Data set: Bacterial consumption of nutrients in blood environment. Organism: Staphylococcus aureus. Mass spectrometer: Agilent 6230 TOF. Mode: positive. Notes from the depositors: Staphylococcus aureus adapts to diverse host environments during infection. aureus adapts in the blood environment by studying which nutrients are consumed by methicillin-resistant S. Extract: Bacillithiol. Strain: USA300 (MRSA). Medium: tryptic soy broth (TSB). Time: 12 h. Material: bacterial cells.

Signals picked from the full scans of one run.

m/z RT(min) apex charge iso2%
497.258 1.11 1.9e4 - -
341.355 1.11 1.8e4 - -
229.220 1.11 1.5e4 - -
689.512 1.11 1.4e4 - -
207.175 1.11 1.3e4 - -
1015.672 1.11 1.2e4 - -
806.594 1.11 1.0e4 - -
169.088 1.12 4.9e4 - -
155.109 1.12 4.6e4 - -
213.153 1.12 4.1e4 - -
169.122 1.12 3.2e4 - -
380.343 1.12 3.1e4 - -
185.118 1.12 3.1e4 - -
313.098 1.12 3.0e4 - -
446.263 1.12 2.9e4 - -
501.352 1.12 2.5e4 - -
241.220 1.12 2.3e4 - -
215.171 1.12 2.2e4 - -
123.116 1.12 2.0e4 - -
137.133 1.12 1.4e4 - -
731.496 1.12 1.3e4 - -
747.550 1.12 1.2e4 - -
366.329 1.14 4.8e4 - -
169.160 1.14 4.3e4 - -
197.157 1.14 4.1e4 - -
469.119 1.14 3.9e4 - -
453.327 1.14 3.2e4 - -
438.382 1.14 3.0e4 - -
195.177 1.14 2.8e4 - -
294.224 1.14 2.6e4 - -
457.352 1.14 2.3e4 - -
421.358 1.14 2.2e4 - -
579.369 1.14 2.1e4 - -
237.185 1.14 2.1e4 - -
407.342 1.16 4.2e4 - -
340.234 1.16 3.8e4 - -
424.368 1.16 3.7e4 - -
141.092 1.16 3.5e4 - -
193.160 1.16 3.2e4 - -
155.142 1.16 3.2e4 - -
165.148 1.16 2.4e4 - -
157.128 1.16 2.3e4 - -
305.171 1.16 2.2e4 - -
103.091 1.16 2.1e4 - -
161.131 1.16 2.0e4 - -
209.109 1.16 1.8e4 - -
171.105 1.16 1.7e4 - -
129.056 1.16 1.5e4 - -
838.351 1.16 1.1e4 - -
343.219 1.17 4.8e4 - -
328.291 1.17 4.8e4 - -
266.238 1.17 4.7e4 - -
487.365 1.17 4.4e4 - -
279.101 1.17 3.5e4 - -
279.170 1.17 2.9e4 - -
1005.432 1.17 2.4e4 1 82
98.096 1.17 2.4e4 - -
482.409 1.17 2.2e4 - -
344.229 1.17 1.9e4 - -
179.165 1.17 1.8e4 - -
465.380 1.17 1.6e4 - -
151.130 1.17 1.5e4 - -
1117.554 1.17 1.5e4 - -
127.017 1.17 1.4e4 - -
93.091 1.17 1.4e4 - -
794.326 1.17 1.3e4 - -
520.341 1.17 1.2e4 - -
1008.456 1.17 1.1e4 - -
83.059 1.17 1.1e4 - -
417.048 1.17 1.1e4 - -
141.128 1.19 4.5e4 - -
461.282 1.19 4.4e4 - -
1061.491 1.19 3.9e4 1 86
557.170 1.19 3.7e4 - -
208.103 1.19 3.7e4 - -
125.095 1.19 3.4e4 - -
468.395 1.19 3.3e4 - -
451.368 1.19 3.0e4 - -
115.116 1.19 2.7e4 - -
321.233 1.19 2.6e4 - -
184.172 1.19 2.6e4 - -
57.070 1.19 2.4e4 - -
448.260 1.19 1.8e4 - -
440.221 1.19 1.7e4 - -
322.190 1.19 1.4e4 - -
430.243 1.19 1.4e4 - -
1119.553 1.19 1.3e4 - -
394.249 1.19 1.2e4 - -
490.230 1.19 1.1e4 - -
358.987 1.19 9.7e3 - -
396.340 1.21 4.8e4 - -
384.162 1.21 4.0e4 - -
155.050 1.21 3.8e4 - -
114.092 1.21 3.5e4 - -
205.136 1.21 2.6e4 - -
369.250 1.21 2.6e4 - -
531.392 1.21 2.5e4 - -
559.522 1.21 2.4e4 - -
312.237 1.21 2.1e4 - -
263.190 1.21 1.9e4 - -
